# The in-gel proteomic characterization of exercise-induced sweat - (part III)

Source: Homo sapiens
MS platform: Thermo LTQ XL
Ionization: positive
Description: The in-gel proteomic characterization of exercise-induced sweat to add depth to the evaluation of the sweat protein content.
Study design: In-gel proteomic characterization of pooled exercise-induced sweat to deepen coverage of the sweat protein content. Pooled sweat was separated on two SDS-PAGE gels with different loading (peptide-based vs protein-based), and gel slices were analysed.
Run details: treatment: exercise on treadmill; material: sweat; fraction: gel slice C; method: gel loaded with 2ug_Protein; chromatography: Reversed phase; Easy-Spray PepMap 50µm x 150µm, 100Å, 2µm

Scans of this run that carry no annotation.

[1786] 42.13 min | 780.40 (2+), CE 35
peaks <- data.frame(peak_mz = c(1164.63, 1163.56, 1066.74, 1045.67, 932.57, 866.43, 765.36, 762.46, 761.41, 758.52, 752.50, 751.46, 724.44, 667.33, 642.35, 609.39, 601.71, 545.20, 397.24, 380.25, 369.19, 284.15),
  int = c(14, 100, 6, 6, 7, 14, 8, 22, 37, 5, 18, 36, 6, 5, 8, 6, 5, 7, 12, 10, 7, 12))

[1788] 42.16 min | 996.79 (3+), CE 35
peaks <- data.frame(peak_mz = c(1560.69, 1559.71, 1431.68, 1430.65, 1429.61, 1313.96, 1276.61, 1164.66, 1163.63, 1133.17, 1098.37, 1063.14, 1062.14, 914.14, 913.39, 905.24, 904.43, 866.60, 857.15, 795.52, 780.65, 582.51),
  int = c(12, 19, 11, 20, 37, 11, 13, 40, 100, 9, 9, 9, 11, 52, 37, 22, 12, 22, 13, 17, 64, 11))

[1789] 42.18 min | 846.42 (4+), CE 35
peaks <- data.frame(peak_mz = c(1301.06, 1300.30, 1241.71, 1164.69, 1163.55, 1147.53, 1119.28, 1118.62, 1069.18, 1046.74, 867.36, 866.66, 861.31, 834.30, 829.26, 828.23, 825.61, 800.49, 785.54, 784.41, 780.70, 746.34),
  int = c(6, 11, 20, 17, 24, 7, 9, 16, 9, 9, 43, 6, 80, 7, 16, 25, 5, 13, 17, 100, 8, 26))

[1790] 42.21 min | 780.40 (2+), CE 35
peaks <- data.frame(peak_mz = c(1391.72, 1164.67, 1163.63, 1066.45, 1045.65, 951.53, 932.57, 866.44, 765.35, 763.33, 762.38, 761.45, 752.44, 751.43, 667.61, 642.32, 609.43, 545.30, 397.27, 380.28, 369.26, 284.11),
  int = c(7, 20, 100, 6, 6, 5, 6, 16, 8, 6, 23, 39, 17, 46, 5, 10, 9, 6, 12, 7, 8, 16))

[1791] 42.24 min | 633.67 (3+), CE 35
peaks <- data.frame(peak_mz = c(1035.63, 965.59, 964.59, 936.65, 935.54, 877.36, 864.56, 803.81, 768.17, 701.47, 694.61, 615.06, 581.44, 518.60, 512.33, 483.45, 482.77, 468.41, 454.43, 433.38, 432.70, 418.71),
  int = c(8, 17, 61, 12, 39, 8, 11, 7, 14, 11, 20, 8, 7, 14, 10, 20, 62, 100, 11, 7, 35, 14))

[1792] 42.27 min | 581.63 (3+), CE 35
peaks <- data.frame(peak_mz = c(1066.71, 980.59, 979.57, 964.59, 867.50, 866.47, 796.51, 795.44, 780.53, 779.41, 724.43, 625.44, 616.57, 572.83, 567.45, 564.23, 563.38, 560.59, 559.73, 512.33, 483.51, 482.81),
  int = c(14, 15, 20, 13, 14, 39, 12, 37, 28, 67, 21, 12, 50, 12, 12, 22, 16, 12, 21, 30, 45, 100))

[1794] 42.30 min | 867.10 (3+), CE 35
peaks <- data.frame(peak_mz = c(1179.47, 1145.55, 1099.97, 1035.38, 1034.63, 979.29, 978.42, 961.63, 960.61, 905.26, 904.52, 856.08, 855.43, 849.52, 840.80, 840.01, 813.56, 776.49, 719.73, 628.25, 627.25, 626.54),
  int = c(36, 16, 24, 45, 27, 17, 100, 16, 33, 41, 31, 36, 20, 22, 21, 19, 15, 28, 50, 18, 17, 19))

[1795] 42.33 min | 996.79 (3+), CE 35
peaks <- data.frame(peak_mz = c(1560.75, 1559.74, 1431.61, 1430.54, 1429.58, 1276.75, 1164.74, 1163.64, 1133.35, 1097.88, 1062.83, 979.43, 914.51, 913.66, 905.05, 866.43, 857.52, 856.79, 846.22, 795.44, 781.16, 780.41),
  int = c(12, 20, 12, 23, 28, 11, 36, 100, 12, 15, 10, 10, 21, 77, 22, 22, 12, 12, 11, 14, 24, 36))

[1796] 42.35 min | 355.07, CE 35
peaks <- data.frame(peak_mz = c(339.03, 337.08, 285.04, 284.30, 267.01),
  int = c(4, 6, 12, 2, 100))

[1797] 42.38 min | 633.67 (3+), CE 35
peaks <- data.frame(peak_mz = c(1035.57, 965.77, 964.64, 936.59, 935.60, 877.37, 864.55, 841.65, 768.20, 738.57, 701.39, 695.07, 694.39, 615.07, 581.50, 518.39, 512.35, 482.96, 468.42, 432.89, 418.65, 365.24),
  int = c(5, 17, 54, 12, 33, 8, 11, 7, 14, 6, 9, 5, 13, 9, 8, 12, 9, 81, 100, 45, 6, 5))

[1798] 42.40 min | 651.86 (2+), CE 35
peaks <- data.frame(peak_mz = c(1102.63, 1084.64, 1057.49, 1039.35, 987.48, 928.67, 874.60, 857.38, 839.48, 788.51, 759.67, 726.41, 642.47, 633.98, 633.11, 631.13, 615.14, 559.51, 446.33, 429.17, 375.23, 316.12),
  int = c(100, 14, 14, 13, 33, 15, 70, 19, 19, 15, 29, 15, 15, 27, 42, 14, 18, 28, 47, 15, 17, 28))

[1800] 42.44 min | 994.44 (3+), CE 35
peaks <- data.frame(peak_mz = c(1419.73, 1417.61, 1416.66, 1373.79, 1308.98, 1247.23, 1211.59, 1166.73, 1165.73, 1164.68, 1163.65, 1147.07, 1097.56, 976.25, 909.76, 908.72, 907.79, 795.45, 782.20, 781.38, 780.54, 689.40),
  int = c(30, 24, 22, 25, 24, 44, 21, 32, 49, 63, 41, 100, 47, 26, 33, 50, 43, 23, 48, 52, 38, 40))

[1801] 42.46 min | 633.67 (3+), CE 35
peaks <- data.frame(peak_mz = c(965.72, 964.63, 936.59, 935.53, 877.22, 864.49, 841.72, 768.21, 738.52, 701.35, 694.65, 625.34, 615.22, 581.40, 554.45, 518.52, 512.39, 482.94, 468.43, 433.44, 432.80, 418.76),
  int = c(14, 54, 17, 43, 6, 13, 8, 9, 8, 11, 27, 7, 11, 7, 6, 16, 9, 88, 100, 6, 36, 7))

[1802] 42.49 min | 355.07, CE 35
peaks <- data.frame(peak_mz = c(339.10, 337.14, 284.96, 267.00),
  int = c(4, 5, 14, 100))

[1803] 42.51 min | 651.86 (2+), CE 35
peaks <- data.frame(peak_mz = c(1156.38, 1102.76, 1057.69, 987.31, 928.54, 874.62, 857.52, 839.13, 759.64, 744.32, 726.50, 634.23, 633.29, 631.36, 621.32, 559.45, 544.28, 446.41, 429.13, 375.35, 357.30, 316.27),
  int = c(23, 100, 21, 14, 26, 75, 15, 23, 33, 20, 18, 51, 35, 15, 20, 45, 14, 55, 21, 20, 16, 26))

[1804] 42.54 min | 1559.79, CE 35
peaks <- data.frame(peak_mz = c(1541.82, 1524.08, 1486.99, 1431.63, 1414.14, 1391.88, 1326.73, 1276.82, 1258.82, 1197.74, 1163.54, 1145.61, 1069.24, 1066.58, 951.52, 930.47, 914.35, 866.81, 866.19, 795.26, 609.31, 555.50),
  int = c(100, 13, 9, 15, 15, 20, 24, 100, 12, 13, 46, 12, 9, 11, 49, 14, 11, 12, 11, 14, 17, 10))

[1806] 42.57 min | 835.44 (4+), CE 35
peaks <- data.frame(peak_mz = c(1291.05, 1204.23, 1065.62, 1045.67, 1009.33, 1008.63, 932.56, 855.28, 822.36, 818.26, 817.54, 816.83, 803.31, 780.76, 780.07, 766.12, 765.37, 759.57, 758.50, 658.20, 605.63, 379.71),
  int = c(37, 20, 35, 20, 67, 50, 32, 21, 100, 22, 34, 28, 53, 29, 45, 28, 83, 56, 61, 23, 25, 21))

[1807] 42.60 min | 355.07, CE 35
peaks <- data.frame(peak_mz = c(339.08, 337.08, 336.31, 284.93, 267.00),
  int = c(4, 5, 2, 16, 100))

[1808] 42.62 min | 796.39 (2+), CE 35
peaks <- data.frame(peak_mz = c(1212.79, 1100.65, 1099.63, 1042.72, 990.24, 958.16, 957.14, 779.41, 778.46, 769.53, 751.46, 750.51, 735.31, 706.28, 698.30, 683.98, 680.45, 610.45, 532.39, 475.12, 409.17, 362.17),
  int = c(24, 15, 100, 17, 8, 10, 15, 71, 44, 26, 9, 7, 9, 15, 10, 8, 66, 12, 12, 23, 7, 12))

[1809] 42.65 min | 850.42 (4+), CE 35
peaks <- data.frame(peak_mz = c(1417.69, 1416.73, 1415.61, 1308.16, 1249.73, 1126.82, 984.57, 872.72, 866.55, 837.84, 833.42, 832.28, 830.25, 820.30, 806.06, 797.55, 785.61, 784.52, 783.92, 751.53, 736.14, 284.26),
  int = c(10, 20, 27, 14, 11, 24, 12, 60, 76, 13, 20, 21, 8, 9, 15, 10, 25, 100, 12, 62, 9, 13))

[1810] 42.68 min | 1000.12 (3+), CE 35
peaks <- data.frame(peak_mz = c(1559.86, 1444.68, 1443.65, 1276.50, 1177.74, 1164.69, 1163.60, 1104.87, 984.38, 983.61, 944.89, 932.55, 920.89, 920.14, 913.70, 912.85, 911.65, 866.45, 845.92, 829.85, 795.33, 780.68),
  int = c(13, 13, 18, 15, 20, 45, 100, 13, 21, 21, 14, 15, 54, 24, 15, 13, 21, 17, 18, 14, 21, 46))

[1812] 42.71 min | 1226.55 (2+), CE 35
peaks <- data.frame(peak_mz = c(1824.87, 1823.88, 1761.72, 1664.05, 1549.76, 1548.78, 1432.64, 1322.67, 1321.74, 1317.50, 1208.84, 1136.63, 1135.65, 1134.72, 1134.03, 1114.56, 1020.70, 907.55, 806.38, 691.44, 620.34, 533.43),
  int = c(43, 91, 35, 33, 26, 45, 30, 26, 98, 29, 55, 50, 100, 73, 61, 26, 56, 93, 68, 68, 64, 28))

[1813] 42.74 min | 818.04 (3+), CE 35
peaks <- data.frame(peak_mz = c(1139.80, 1059.75, 1010.08, 1001.23, 1000.59, 960.63, 951.54, 917.47, 916.86, 912.50, 908.25, 907.33, 806.30, 803.37, 800.42, 799.44, 772.00, 691.37, 620.44, 533.38, 434.28, 335.28),
  int = c(16, 35, 27, 100, 10, 28, 22, 12, 32, 13, 16, 14, 40, 9, 30, 13, 11, 10, 18, 18, 52, 15))

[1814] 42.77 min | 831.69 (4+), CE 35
peaks <- data.frame(peak_mz = c(1108.83, 1058.91, 1032.52, 1031.78, 1025.92, 1001.87, 1001.16, 994.20, 961.61, 944.29, 916.97, 818.79, 817.82, 816.74, 814.39, 804.43, 773.23, 759.67, 758.51, 703.62, 653.37, 531.06),
  int = c(26, 28, 35, 38, 32, 91, 29, 25, 27, 33, 76, 100, 25, 33, 48, 43, 51, 25, 53, 26, 48, 25))

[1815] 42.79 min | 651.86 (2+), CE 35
peaks <- data.frame(peak_mz = c(1156.54, 1102.66, 1084.67, 1057.51, 987.54, 928.48, 910.21, 874.53, 839.30, 770.56, 759.59, 726.27, 642.11, 634.28, 633.27, 631.36, 559.34, 446.37, 375.25, 357.16, 316.12, 201.14),
  int = c(18, 100, 17, 20, 20, 19, 21, 55, 19, 19, 28, 16, 21, 40, 57, 20, 26, 31, 15, 15, 15, 19))

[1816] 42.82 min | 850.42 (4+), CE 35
peaks <- data.frame(peak_mz = c(1416.56, 1415.41, 1249.27, 1043.28, 984.68, 902.35, 872.44, 866.54, 865.83, 841.01, 839.20, 836.24, 833.29, 832.20, 805.94, 798.31, 797.69, 797.04, 785.65, 784.46, 751.45, 750.65),
  int = c(33, 32, 13, 18, 12, 15, 43, 54, 29, 12, 11, 20, 36, 46, 15, 15, 14, 21, 19, 100, 16, 12))

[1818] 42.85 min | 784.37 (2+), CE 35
peaks <- data.frame(peak_mz = c(1393.61, 1306.58, 1234.74, 1143.55, 1121.62, 1103.65, 1064.59, 1014.43, 977.58, 851.52, 833.47, 830.50, 766.61, 738.40, 720.31, 717.43, 691.41, 572.38, 554.40, 447.13, 425.23, 334.07),
  int = c(12, 20, 28, 24, 100, 20, 28, 26, 33, 35, 19, 44, 20, 12, 19, 80, 20, 77, 41, 14, 23, 15))

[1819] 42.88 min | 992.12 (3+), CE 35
peaks <- data.frame(peak_mz = c(1811.76, 1560.82, 1559.78, 1416.66, 1415.64, 1415.00, 1307.05, 1276.72, 1164.64, 1163.65, 1090.78, 1055.19, 1046.42, 906.63, 897.78, 866.42, 849.71, 846.15, 797.45, 795.43, 780.65, 582.49),
  int = c(10, 10, 19, 15, 44, 9, 9, 11, 27, 100, 13, 13, 9, 77, 22, 21, 14, 11, 8, 14, 61, 15))

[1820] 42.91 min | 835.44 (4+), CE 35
peaks <- data.frame(peak_mz = c(1291.01, 1203.94, 1065.33, 1045.66, 1009.33, 1008.53, 950.98, 932.46, 861.27, 822.27, 821.50, 820.18, 817.71, 816.80, 803.14, 780.23, 766.00, 765.28, 759.65, 758.59, 658.04, 379.82),
  int = c(48, 20, 41, 27, 70, 54, 29, 22, 22, 100, 28, 38, 71, 50, 84, 77, 33, 90, 54, 85, 20, 27))

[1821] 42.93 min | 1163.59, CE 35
peaks <- data.frame(peak_mz = c(1146.33, 1145.53, 1127.48, 1035.62, 1017.52, 999.60, 981.61, 979.64, 930.58, 912.47, 866.48, 801.45, 795.49, 783.31, 724.35, 702.52, 701.67, 684.32, 609.42, 555.27, 537.29, 491.04),
  int = c(6, 100, 11, 8, 23, 8, 6, 13, 27, 14, 14, 18, 11, 17, 14, 9, 6, 15, 44, 16, 18, 9))

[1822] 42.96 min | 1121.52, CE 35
peaks <- data.frame(peak_mz = c(1104.46, 1103.54, 1102.51, 1100.81, 1099.09, 1092.60, 1091.47, 1090.21, 1088.14, 1086.66, 1085.66, 1080.77, 1079.86, 1074.72, 1056.83, 1022.61, 998.47, 951.35, 944.62, 937.35, 842.38, 425.38),
  int = c(35, 100, 25, 7, 15, 8, 10, 13, 12, 8, 15, 10, 12, 7, 8, 8, 9, 9, 7, 8, 7, 18))

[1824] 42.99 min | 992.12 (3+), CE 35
peaks <- data.frame(peak_mz = c(1811.83, 1559.85, 1416.70, 1415.65, 1371.54, 1306.89, 1276.72, 1164.65, 1163.65, 1090.83, 1089.91, 1055.15, 906.63, 897.76, 866.45, 849.71, 845.91, 797.49, 795.46, 781.16, 780.44, 582.60),
  int = c(8, 18, 12, 44, 8, 15, 9, 28, 100, 12, 10, 12, 74, 30, 21, 14, 8, 9, 12, 22, 39, 17))

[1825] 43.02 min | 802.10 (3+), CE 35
peaks <- data.frame(peak_mz = c(1388.86, 1056.34, 1055.71, 999.76, 999.08, 990.88, 972.54, 935.78, 935.10, 906.78, 850.28, 841.45, 786.77, 785.97, 729.70, 706.42, 704.42, 666.57, 565.52, 508.94, 462.33, 295.05),
  int = c(8, 42, 51, 38, 35, 29, 10, 75, 100, 25, 63, 18, 13, 15, 20, 9, 54, 8, 14, 21, 26, 10))

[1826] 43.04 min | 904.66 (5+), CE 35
peaks <- data.frame(peak_mz = c(1144.39, 1138.39, 1110.66, 1095.85, 1094.39, 1089.88, 1072.64, 1066.08, 1061.51, 1037.82, 1028.91, 977.51, 892.45, 887.59, 886.47, 883.71, 882.31, 877.91, 875.60, 862.35, 858.62, 854.21),
  int = c(9, 9, 6, 4, 100, 5, 5, 15, 4, 12, 5, 8, 6, 8, 12, 14, 10, 4, 4, 5, 10, 5))

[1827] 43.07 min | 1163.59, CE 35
peaks <- data.frame(peak_mz = c(1145.54, 1127.49, 1048.54, 1035.45, 1017.56, 999.42, 979.45, 930.52, 912.53, 866.44, 813.56, 801.57, 795.56, 783.39, 724.41, 702.39, 684.33, 609.36, 591.12, 555.29, 537.33, 509.32),
  int = c(100, 11, 7, 14, 18, 10, 9, 33, 25, 21, 7, 14, 14, 20, 12, 15, 13, 46, 7, 23, 19, 10))

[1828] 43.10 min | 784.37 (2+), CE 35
peaks <- data.frame(peak_mz = c(1393.58, 1306.45, 1234.58, 1121.66, 1103.74, 1064.66, 1014.45, 977.67, 851.50, 833.42, 830.51, 767.48, 766.45, 765.53, 724.60, 720.37, 717.36, 691.38, 669.40, 624.38, 572.34, 554.44),
  int = c(3, 4, 3, 13, 3, 5, 3, 6, 6, 3, 6, 10, 11, 9, 3, 5, 14, 3, 3, 3, 100, 7))

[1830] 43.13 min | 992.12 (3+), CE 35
peaks <- data.frame(peak_mz = c(1559.86, 1416.70, 1415.64, 1306.90, 1276.68, 1164.66, 1163.61, 1090.73, 1055.20, 1046.02, 974.40, 907.07, 906.29, 898.54, 897.75, 866.51, 850.06, 846.12, 797.32, 795.50, 780.61, 582.48),
  int = c(20, 14, 33, 19, 9, 25, 100, 14, 12, 8, 9, 23, 51, 8, 20, 14, 17, 9, 7, 14, 54, 9))

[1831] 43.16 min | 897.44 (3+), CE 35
peaks <- data.frame(peak_mz = c(1352.74, 1338.62, 1273.05, 1254.77, 1253.73, 1208.82, 1207.91, 1176.48, 1141.65, 1140.63, 1123.66, 1026.68, 876.50, 870.84, 785.46, 719.58, 661.09, 611.64, 604.48, 576.99, 526.40, 413.31),
  int = c(9, 9, 15, 8, 21, 22, 19, 8, 12, 27, 7, 7, 100, 10, 18, 17, 16, 16, 7, 8, 9, 10))

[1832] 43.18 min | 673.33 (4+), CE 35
peaks <- data.frame(peak_mz = c(965.82, 908.36, 827.15, 826.48, 817.83, 776.09, 770.20, 727.09, 726.40, 720.03, 719.42, 661.01, 655.39, 627.56, 620.47, 611.49, 604.43, 577.01, 571.06, 568.00, 520.27, 381.32),
  int = c(15, 9, 24, 17, 8, 15, 100, 10, 19, 6, 8, 23, 7, 20, 22, 11, 6, 66, 22, 10, 18, 6))

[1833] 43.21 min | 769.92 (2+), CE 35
peaks <- data.frame(peak_mz = c(1392.79, 1264.83, 1263.71, 1254.67, 1253.67, 1141.66, 1140.65, 1123.56, 1027.66, 1026.61, 899.58, 898.56, 785.42, 736.57, 677.21, 668.66, 627.58, 625.36, 571.01, 526.37, 413.26, 286.13),
  int = c(13, 15, 26, 14, 25, 33, 66, 13, 14, 27, 20, 52, 30, 13, 100, 16, 67, 21, 21, 40, 42, 13))

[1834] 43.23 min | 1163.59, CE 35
peaks <- data.frame(peak_mz = c(1146.55, 1145.54, 1144.54, 1127.65, 1035.47, 1017.57, 999.52, 979.61, 930.39, 912.57, 866.47, 801.30, 795.33, 783.27, 724.41, 702.44, 684.53, 609.45, 587.18, 555.37, 537.16, 509.37),
  int = c(9, 100, 11, 8, 9, 24, 10, 14, 28, 17, 16, 15, 8, 12, 15, 15, 12, 48, 9, 29, 11, 11))

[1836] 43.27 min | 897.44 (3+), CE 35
peaks <- data.frame(peak_mz = c(1352.75, 1338.73, 1272.98, 1254.66, 1253.68, 1221.50, 1208.61, 1141.72, 1140.73, 1026.62, 876.59, 875.92, 870.92, 785.46, 719.75, 661.17, 620.60, 611.53, 604.39, 577.06, 526.42, 413.25),
  int = c(9, 7, 16, 10, 17, 7, 34, 10, 26, 7, 100, 10, 12, 18, 15, 17, 7, 13, 8, 8, 9, 10))

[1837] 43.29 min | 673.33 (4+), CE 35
peaks <- data.frame(peak_mz = c(1039.43, 966.25, 965.62, 908.69, 899.11, 876.36, 826.76, 776.10, 770.66, 769.99, 761.32, 726.69, 719.47, 661.08, 627.56, 620.49, 611.31, 577.00, 571.02, 567.70, 520.44, 381.42),
  int = c(7, 9, 10, 8, 8, 7, 44, 18, 53, 100, 8, 40, 15, 29, 22, 31, 7, 87, 20, 7, 35, 8))

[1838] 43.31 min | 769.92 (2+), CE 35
peaks <- data.frame(peak_mz = c(1263.73, 1253.67, 1141.73, 1140.62, 1123.55, 1026.56, 1009.62, 899.55, 898.53, 785.46, 752.57, 737.49, 677.07, 668.59, 627.57, 625.40, 624.36, 623.34, 619.10, 570.89, 526.38, 413.24),
  int = c(29, 27, 27, 96, 16, 33, 14, 15, 56, 41, 19, 14, 100, 15, 63, 27, 15, 13, 17, 19, 45, 35))

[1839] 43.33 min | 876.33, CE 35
peaks <- data.frame(peak_mz = c(812.42),
  int = c(100))

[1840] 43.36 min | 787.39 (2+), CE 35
peaks <- data.frame(peak_mz = c(1212.69, 1165.31, 1099.62, 1042.71, 770.32, 769.36, 768.57, 750.44, 722.41, 680.42, 641.42, 640.42, 639.52, 623.07, 612.34, 575.25, 574.41, 573.45, 538.31, 511.43, 475.38, 362.20),
  int = c(38, 7, 100, 22, 30, 46, 31, 7, 9, 53, 7, 25, 11, 7, 7, 6, 15, 9, 9, 8, 6, 10))

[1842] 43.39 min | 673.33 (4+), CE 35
peaks <- data.frame(peak_mz = c(1039.36, 965.77, 908.36, 876.44, 826.77, 817.76, 776.14, 770.59, 769.99, 761.15, 726.66, 719.47, 661.07, 628.03, 627.37, 620.68, 576.96, 571.46, 570.82, 567.74, 520.38, 438.78),
  int = c(6, 16, 15, 7, 43, 6, 15, 39, 100, 6, 35, 14, 26, 6, 18, 24, 86, 6, 18, 11, 32, 6))

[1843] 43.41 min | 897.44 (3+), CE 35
peaks <- data.frame(peak_mz = c(1352.80, 1272.92, 1254.81, 1253.75, 1221.51, 1208.45, 1194.94, 1176.63, 1141.66, 1140.67, 1026.63, 876.49, 870.63, 785.36, 719.62, 661.54, 660.79, 620.36, 611.54, 604.44, 526.37, 413.29),
  int = c(8, 9, 7, 16, 6, 25, 6, 6, 9, 25, 8, 100, 6, 14, 13, 6, 10, 6, 11, 8, 8, 7))

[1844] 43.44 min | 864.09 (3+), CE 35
peaks <- data.frame(peak_mz = c(1209.19, 1208.56, 1159.52, 1034.83, 978.78, 978.07, 960.52, 904.69, 849.25, 847.60, 846.45, 845.43, 840.13, 836.47, 819.41, 783.25, 775.90, 719.57, 701.25, 636.11, 626.59, 523.12),
  int = c(36, 25, 16, 61, 28, 49, 12, 96, 11, 24, 38, 12, 18, 100, 11, 17, 21, 45, 16, 11, 16, 37))

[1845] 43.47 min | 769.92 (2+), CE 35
peaks <- data.frame(peak_mz = c(1263.67, 1254.76, 1253.69, 1141.73, 1140.65, 1026.58, 1009.40, 996.62, 899.56, 898.54, 785.44, 752.64, 751.69, 736.23, 677.07, 668.47, 627.56, 625.49, 624.58, 526.26, 413.25, 286.05),
  int = c(28, 13, 20, 38, 71, 34, 20, 13, 18, 57, 28, 33, 19, 16, 100, 19, 65, 30, 18, 37, 33, 15))

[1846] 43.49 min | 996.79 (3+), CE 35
peaks <- data.frame(peak_mz = c(1560.77, 1559.81, 1430.68, 1429.59, 1378.38, 1313.85, 1276.65, 1164.72, 1163.60, 979.71, 978.62, 914.34, 913.51, 905.73, 904.63, 866.48, 857.01, 847.82, 846.35, 795.41, 780.67, 582.43),
  int = c(17, 24, 29, 36, 11, 13, 15, 41, 100, 17, 11, 28, 65, 11, 26, 21, 15, 11, 11, 18, 71, 12))

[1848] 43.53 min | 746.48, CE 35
peaks <- data.frame(peak_mz = c(729.44, 728.32, 727.43, 725.97, 722.60, 701.80, 683.26, 615.23, 581.45, 580.81, 553.41, 536.16, 510.16, 482.42, 468.34, 465.25, 423.24, 411.17, 397.09, 369.06, 284.05),
  int = c(3, 29, 4, 3, 2, 2, 2, 4, 100, 8, 8, 4, 51, 13, 20, 4, 3, 4, 20, 4, 4))

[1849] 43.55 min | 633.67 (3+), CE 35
peaks <- data.frame(peak_mz = c(965.65, 964.57, 936.66, 935.59, 864.46, 803.65, 768.24, 701.48, 694.72, 615.12, 605.21, 581.29, 569.36, 568.35, 518.36, 512.33, 482.96, 468.40, 454.59, 433.34, 432.67, 418.76),
  int = c(14, 52, 13, 32, 9, 9, 14, 8, 14, 12, 10, 6, 15, 7, 9, 8, 76, 100, 9, 8, 33, 6))

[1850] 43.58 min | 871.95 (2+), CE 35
peaks <- data.frame(peak_mz = c(1509.62, 1508.64, 1360.75, 1346.84, 1345.84, 1345.06, 1213.81, 1198.58, 1035.41, 978.91, 964.57, 863.21, 860.05, 854.57, 853.81, 840.24, 803.52, 719.59, 680.74, 626.38, 607.21, 380.26),
  int = c(26, 30, 5, 32, 59, 6, 8, 8, 11, 9, 8, 100, 8, 9, 10, 7, 9, 6, 10, 8, 7, 53))

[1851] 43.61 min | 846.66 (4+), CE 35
peaks <- data.frame(peak_mz = c(1300.46, 1241.59, 1164.34, 1163.49, 1119.25, 1118.57, 1069.75, 984.65, 867.35, 861.99, 861.19, 834.38, 829.25, 828.28, 820.25, 818.47, 801.01, 800.34, 785.45, 784.43, 780.28, 746.30),
  int = c(21, 13, 15, 28, 21, 22, 9, 12, 56, 10, 73, 11, 22, 23, 11, 9, 9, 10, 19, 100, 9, 27))

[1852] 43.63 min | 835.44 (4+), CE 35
peaks <- data.frame(peak_mz = c(1291.06, 1065.29, 1045.77, 1009.01, 951.40, 881.77, 823.39, 822.06, 820.33, 817.30, 803.06, 791.35, 789.26, 780.20, 765.36, 759.51, 758.58, 719.34, 714.46, 662.36, 658.06, 605.17),
  int = c(35, 27, 19, 80, 22, 30, 24, 100, 21, 66, 48, 18, 20, 48, 85, 57, 68, 19, 26, 18, 23, 19))

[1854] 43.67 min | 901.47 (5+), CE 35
peaks <- data.frame(peak_mz = c(1144.24, 1138.22, 1110.49, 1090.21, 1061.95, 1033.56, 1029.39, 1001.04, 996.58, 972.87, 968.18, 964.01, 961.49, 889.36, 883.75, 882.47, 881.82, 878.01, 875.18, 871.07, 858.48, 853.94),
  int = c(19, 17, 17, 100, 27, 19, 14, 9, 8, 7, 16, 8, 26, 8, 8, 17, 20, 10, 15, 10, 25, 16))

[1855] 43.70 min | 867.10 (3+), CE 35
peaks <- data.frame(peak_mz = c(1330.65, 1179.56, 1099.88, 1099.00, 1034.89, 978.80, 978.10, 960.73, 904.74, 856.13, 855.51, 849.49, 848.55, 840.32, 831.29, 813.49, 776.81, 775.95, 719.58, 685.54, 628.25, 626.58),
  int = c(21, 61, 25, 22, 62, 77, 82, 34, 100, 36, 47, 40, 29, 53, 19, 22, 17, 27, 44, 17, 28, 42))

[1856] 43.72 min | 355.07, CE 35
peaks <- data.frame(peak_mz = c(339.10, 337.16, 336.36, 298.12, 284.85, 267.01),
  int = c(4, 5, 2, 2, 16, 100))

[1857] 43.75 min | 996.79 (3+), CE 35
peaks <- data.frame(peak_mz = c(1560.77, 1559.69, 1431.54, 1430.58, 1429.55, 1399.80, 1314.02, 1276.75, 1164.73, 1163.60, 1062.09, 1053.90, 979.52, 914.52, 913.67, 905.38, 904.48, 866.56, 849.13, 846.29, 780.71, 582.57),
  int = c(12, 21, 11, 15, 34, 9, 10, 10, 39, 100, 10, 10, 13, 13, 68, 22, 10, 19, 9, 12, 64, 12))

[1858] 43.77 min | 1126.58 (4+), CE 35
peaks <- data.frame(peak_mz = c(1416.29, 1410.13, 1378.41, 1356.99, 1344.06, 1343.24, 1334.97, 1319.03, 1297.55, 1296.74, 1290.90, 1281.81, 1281.03, 1220.54, 1209.85, 1109.21, 1108.36, 1094.41, 1080.06, 1054.02, 1052.20, 910.21),
  int = c(45, 46, 56, 58, 48, 48, 84, 48, 52, 100, 76, 77, 87, 58, 49, 58, 68, 46, 54, 44, 77, 94))

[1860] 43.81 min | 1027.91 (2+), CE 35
peaks <- data.frame(peak_mz = c(988.21),
  int = c(100))

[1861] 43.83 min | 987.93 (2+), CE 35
peaks <- data.frame(peak_mz = c(1387.57, 1341.82, 1241.47, 1240.48, 1108.64, 1107.61, 1055.43, 1054.40, 1026.50, 922.63, 921.59, 868.42, 736.49, 735.40, 729.09, 671.63, 662.60, 654.13, 628.12, 623.09, 588.47, 451.32),
  int = c(4, 4, 3, 5, 16, 38, 4, 9, 4, 12, 30, 9, 4, 13, 7, 100, 13, 3, 8, 10, 9, 4))
